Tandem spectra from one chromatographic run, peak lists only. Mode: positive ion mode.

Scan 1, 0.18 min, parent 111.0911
high [> 25 %]:
96.0626,81.0403,95.0555,56.0476
mid [5–25 %]:
70.0615,83.0560,54.0322,94.0614
low [≤ 5 %]:
68.0449

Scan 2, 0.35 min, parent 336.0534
high [> 25 %]:
177.0328
mid [5–25 %]:
71.0347,88.0589,283.0339,302.1198,230.0306,256.1018
low [≤ 5 %]:
105.0835,141.0551

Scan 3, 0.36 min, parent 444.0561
high [> 25 %]:
177.0426,285.0491,338.0501,179.0397,283.0474,336.0576
mid [5–25 %]:
232.0447,230.0447,391.0504,283.0680,71.0356,427.1629
low [≤ 5 %]:
194.0709,88.0628,105.0904,141.0629

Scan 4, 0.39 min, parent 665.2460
high [> 25 %]:
665.2441,315.1323,647.2268
mid [5–25 %]:
529.2050,587.2158,443.1442,315.0965,629.2253,648.2382,629.1999,292.8725,500.8756,294.8722,461.1582,528.2039,333.1152,627.2092,260.9224,333.0984,605.2341,114.8924,270.8322,136.9395,298.1069,222.9380
low [≤ 5 %]:
511.2076,276.9003,500.9232

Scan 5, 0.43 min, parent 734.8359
high [> 25 %]:
734.8398,292.8746,554.8518,456.8792,472.8614,554.8833,276.8990,316.9190
mid [5–25 %]:
570.8272,332.8952,538.9008,636.8715,136.9404,234.9153,300.9515,554.7002,660.9121,218.9405,578.8944,636.8112,112.8954,268.8363,636.6951,538.8823,374.8720,480.9263,308.8444,464.8000

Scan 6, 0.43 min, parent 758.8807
high [> 25 %]:
758.8841,578.8996,316.9210,480.9270,300.9455,496.8997,218.9434,660.9035,562.9305
mid [5–25 %]:
398.9223,136.9396,594.8768,234.9172,382.9492,562.7626,464.7804,464.9511,414.8947,332.8904,308.8471,292.8771,480.7521,578.7433
low [≤ 5 %]:
676.8813,488.8240,528.8489,382.7754,284.9652

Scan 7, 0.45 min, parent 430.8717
high [> 25 %]:
234.9164,136.9399,332.8929
mid [5–25 %]:
430.8707

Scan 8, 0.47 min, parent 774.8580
high [> 25 %]:
774.8607,316.9196,496.8900,714.7799,594.8722,578.8969
mid [5–25 %]:
676.9056,414.8994,676.8806,218.9403,480.9259,332.8968,616.8342,594.8477,300.9530,234.9176,610.8444,136.9393,398.9282,676.8414,503.0200,578.9224
low [≤ 5 %]:
714.7061,518.8139,496.9231,398.9169,616.8051,234.9071

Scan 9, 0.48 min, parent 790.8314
high [> 25 %]:
512.8704,316.9225,594.8750,332.8951,610.8627,496.8863,790.8296,234.9137,730.8327,398.9216,610.8368,414.8890,218.9415,414.9076,692.8825,692.8447
mid [5–25 %]:
136.9406,700.9483,404.2080,528.8597,332.9115,387.1623,692.8150,632.7726,496.9099,176.8767,300.9372
low [≤ 5 %]:
334.8888

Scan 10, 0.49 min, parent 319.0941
high [> 25 %]:
319.0976,138.9374,136.9393,220.9424,236.9138
mid [5–25 %]:
218.9423,94.9292,274.9079,220.8965,160.9025,122.9255
low [≤ 5 %]:
176.8744,220.9052,236.9456,234.9113,176.9340,136.9595

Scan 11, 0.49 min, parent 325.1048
high [> 25 %]:
325.1022,160.9021
mid [5–25 %]:
144.9263,243.0135,243.0998

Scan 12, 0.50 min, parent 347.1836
high [> 25 %]:
347.1831
mid [5–25 %]:
303.0340,285.0201,287.0010
low [≤ 5 %]:
259.0403,136.9373,173.9879,249.0185,138.9368,215.0513,115.1239,154.0296,166.9554,329.0152,116.1221,258.0453,301.0224,312.2155,214.0658,284.0193,303.0544,114.1143,241.0324,195.0319,116.1310,172.9848,144.0209,142.1024

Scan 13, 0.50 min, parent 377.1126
high [> 25 %]:
377.1146
mid [5–25 %]:
294.9277,136.9404,279.0836
low [≤ 5 %]:
136.9755,277.0828,278.9501,256.9583,317.0194,136.0799,180.9696,191.1064,114.8910,332.9425,316.8360,135.0789,192.1066,341.1052,274.9686,256.9706,176.8781,209.1118,278.9073,180.9581,138.9395,212.8451,332.9235,330.9924

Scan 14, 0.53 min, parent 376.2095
high [> 25 %]:
376.2128,191.1051,209.1155,135.0798
mid [5–25 %]:
278.0876,173.0960,161.0922,136.9378,302.1795,256.9657
low [≤ 5 %]:
359.3251,341.3102,107.0492,277.0754,315.9994,293.1967,292.2006,292.2115

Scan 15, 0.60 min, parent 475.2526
high [> 25 %]:
59.0628,376.2593
mid [5–25 %]:
60.0658,100.1119,88.0770,387.1739
low [≤ 5 %]:
302.1882,363.1685,307.1106

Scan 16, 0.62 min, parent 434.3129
high [> 25 %]:
417.2173,434.3112,119.0853
mid [5–25 %]:
120.0888,135.0797,136.0824,121.0921,283.1437,59.0620,282.1420
low [≤ 5 %]:
137.0863

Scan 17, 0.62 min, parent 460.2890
high [> 25 %]:
415.2111,119.0851
mid [5–25 %]:
135.0800,281.1379
low [≤ 5 %]:
107.0850

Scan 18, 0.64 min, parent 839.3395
high [> 25 %]:
453.1662,425.1350
mid [5–25 %]:
839.3353

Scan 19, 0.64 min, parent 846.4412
high [> 25 %]:
415.2103,432.2370
mid [5–25 %]:
846.4402,119.0852,281.1376
low [≤ 5 %]:
135.0800

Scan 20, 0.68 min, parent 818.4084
high [> 25 %]:
415.2109,432.2365,387.1787
mid [5–25 %]:
818.4130,404.2066,119.0841,281.1378
low [≤ 5 %]:
135.0795

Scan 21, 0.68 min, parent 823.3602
high [> 25 %]:
437.1934,409.1602,823.3695

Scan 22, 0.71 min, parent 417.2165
high [> 25 %]:
417.2169,119.0850,120.0884
mid [5–25 %]:
121.0917,135.0798
low [≤ 5 %]:
136.0840

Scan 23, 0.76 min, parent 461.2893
high [> 25 %]:
416.2145,119.0852,120.0888
mid [5–25 %]:
135.0798,415.2112,282.1407,136.0828,281.1385

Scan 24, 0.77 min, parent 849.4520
high [> 25 %]:
417.2169,416.2138,418.2179,415.2114,434.2428,433.2385,849.4476
mid [5–25 %]:
435.2475,119.0840,432.2375,437.1893,120.0872,435.1841,282.1430,281.1380
low [≤ 5 %]:
453.1598,135.0788,435.3091

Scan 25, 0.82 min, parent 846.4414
high [> 25 %]:
415.2114,432.2380
mid [5–25 %]:
846.4372,119.0856,281.1382

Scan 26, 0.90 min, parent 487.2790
high [> 25 %]:
487.2794
mid [5–25 %]:
59.0620,427.0245
low [≤ 5 %]:
434.3382,426.9954,445.0169,195.0467,469.3327,324.9036,469.3727,301.0992,232.9823,433.3665,128.9562,217.0154,434.3792,427.2054,73.0750,281.2457

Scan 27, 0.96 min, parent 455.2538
high [> 25 %]:
455.2532,59.0624
low [≤ 5 %]:
420.3272,395.1693,438.3488,402.3105,239.1516,261.1114,149.0214,374.3176,419.3375,395.2612,438.4528,240.1632,299.1471,290.8806,353.0732,420.3082

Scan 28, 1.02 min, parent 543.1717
high [> 25 %]:
526.1853,470.1223
mid [5–25 %]:
184.0730,469.1116,470.1479,414.0530,525.3204,337.0237
low [≤ 5 %]:
104.1073,413.0457,185.0772,525.1798

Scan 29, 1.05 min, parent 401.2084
high [> 25 %]:
59.0626
mid [5–25 %]:
289.0696
low [≤ 5 %]:
296.9640,240.2273,384.9597,383.2909,289.0628

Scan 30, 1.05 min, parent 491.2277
high [> 25 %]:
491.2291
mid [5–25 %]:
59.0628,473.3604,368.9931,379.1637
low [≤ 5 %]:
413.3459,387.2534,432.2281,371.2189,455.3432,195.0336,431.2361,455.3703,432.2065,431.0661,431.2009,387.0081,308.9809,474.2375,104.1064,389.9713

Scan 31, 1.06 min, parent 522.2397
high [> 25 %]:
449.1476,505.2203,393.0845
mid [5–25 %]:
105.0705,385.1630,337.0262,260.9916,265.1068
low [≤ 5 %]:
119.0497

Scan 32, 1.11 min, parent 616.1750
high [> 25 %]:
616.1755
mid [5–25 %]:
557.1631
low [≤ 5 %]:
599.4355,498.1521,133.0865,614.2057,459.2763,543.1298,556.2526

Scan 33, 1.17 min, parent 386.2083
high [> 25 %]:
313.1199,386.2079,369.1830,215.1417
mid [5–25 %]:
281.1716,59.0619,159.0829,57.0720,369.1257,369.2702,131.0883,324.2884,323.2059,257.0766
low [≤ 5 %]:
135.0805,187.1147,333.2796,327.0863,323.2282,100.1133

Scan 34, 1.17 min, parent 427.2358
high [> 25 %]:
427.2346,59.0628
mid [5–25 %]:
233.0005,367.2457,324.3253,262.9846
low [≤ 5 %]:
410.2984,119.0843,410.3342,344.9815

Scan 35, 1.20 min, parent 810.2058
high [> 25 %]:
810.2025,616.1754,397.2003
mid [5–25 %]:
263.1266,793.5368
low [≤ 5 %]:
414.2265,557.1604

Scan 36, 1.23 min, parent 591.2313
high [> 25 %]:
195.0356
mid [5–25 %]:
591.2279,116.9667
low [≤ 5 %]:
134.9783,59.0613

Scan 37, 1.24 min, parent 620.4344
high [> 25 %]:
620.4354
mid [5–25 %]:
603.4108,277.2165,558.2762,540.4394
low [≤ 5 %]:
133.0829,89.0622,177.1081,436.1791,233.1978,567.3978,131.0690,491.2916,121.0631,224.1385,211.1352,165.0863

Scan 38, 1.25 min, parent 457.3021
high [> 25 %]:
59.0629,161.1328,397.2704
mid [5–25 %]:
396.9896,133.1003,399.2686,337.2061,337.2192,323.2549,293.0120,397.2113,314.9842
low [≤ 5 %]:
439.3003,398.2175

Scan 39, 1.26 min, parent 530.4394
high [> 25 %]:
281.2462,317.2660,299.2555,279.2296
mid [5–25 %]:
245.2259,495.4081,263.2360,81.0689,530.4327,297.2441,513.3839,495.3958,477.3846,471.2762,155.1454,197.1585,135.1145,149.1320,513.4153
low [≤ 5 %]:
83.0862,141.1255,449.3975

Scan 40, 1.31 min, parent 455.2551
high [> 25 %]:
455.2542,59.0626
low [≤ 5 %]:
401.3406,419.3506

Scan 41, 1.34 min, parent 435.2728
high [> 25 %]:
305.1388,193.0114
mid [5–25 %]:
323.1425,314.9841
low [≤ 5 %]:
418.3350,355.2814,353.1590

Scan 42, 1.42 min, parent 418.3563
high [> 25 %]:
418.3503,400.2936
mid [5–25 %]:
383.3111,355.2835,401.3471,59.0630,373.2911,260.2136,140.0798
low [≤ 5 %]:
401.2580,383.2758

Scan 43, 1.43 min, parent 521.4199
high [> 25 %]:
184.0731,503.3310
mid [5–25 %]:
185.0762,104.1072,125.0000,105.1099
low [≤ 5 %]:
86.0976,338.2769,519.6801

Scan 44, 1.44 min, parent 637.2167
high [> 25 %]:
637.2203
mid [5–25 %]:
59.0627,620.4314
low [≤ 5 %]:
577.2805,577.3975,293.2354,133.0867,195.0376,620.4012,577.3828,541.3568,336.2598

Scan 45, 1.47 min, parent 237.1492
high [> 25 %]:
116.9684,195.0361
mid [5–25 %]:
98.9762,134.9783,158.9956,88.9375
low [≤ 5 %]:
114.9517,152.9906

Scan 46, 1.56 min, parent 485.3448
high [> 25 %]:
485.3430,425.1547
mid [5–25 %]:
291.2207,359.2036,443.1619,89.0611,133.0874,195.0332,247.2100,147.0807,147.1183,432.3624,59.0597,281.2497,263.1336,165.0885,324.3220,177.1120
low [≤ 5 %]:
121.0624,468.3761,426.1470,365.1424,267.1636,422.3635,87.0457,57.0725,211.1508

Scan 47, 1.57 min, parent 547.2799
high [> 25 %]:
530.3746,547.2784,184.0731
mid [5–25 %]:
404.2357,292.2371,529.3625,133.0859,403.2345,291.2304,248.2066,89.0605,247.2079,185.0756,165.0881
low [≤ 5 %]:
59.0621,336.2624,104.1062,529.3331,134.0889,177.1097,121.0644

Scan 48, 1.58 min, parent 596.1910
high [> 25 %]:
579.1669,523.1017,596.1896
mid [5–25 %]:
534.2827,117.0083,415.1371,493.0895
low [≤ 5 %]:
549.1594,184.0800,478.2568

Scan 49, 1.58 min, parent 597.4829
high [> 25 %]:
597.4777
mid [5–25 %]:
580.1711,59.0622,535.2801,579.4265,579.4910
low [≤ 5 %]:
104.1104,537.2345,524.1128,485.3572,433.1607,431.1744

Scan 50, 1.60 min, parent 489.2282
high [> 25 %]:
105.0695,321.2402,195.0338,429.1381,211.0676,209.1385

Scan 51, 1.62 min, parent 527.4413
high [> 25 %]:
527.4405
mid [5–25 %]:
59.0624,327.1989
low [≤ 5 %]:
328.2068,491.3167,177.1116,133.0877,90.0671,510.4032,184.0809

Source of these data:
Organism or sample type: Homo sapiens
Study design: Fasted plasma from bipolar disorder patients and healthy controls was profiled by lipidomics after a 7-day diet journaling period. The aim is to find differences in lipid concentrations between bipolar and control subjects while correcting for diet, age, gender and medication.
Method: positive mode QTOF
Clinical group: healthy control
Material: fasted plasma
Title: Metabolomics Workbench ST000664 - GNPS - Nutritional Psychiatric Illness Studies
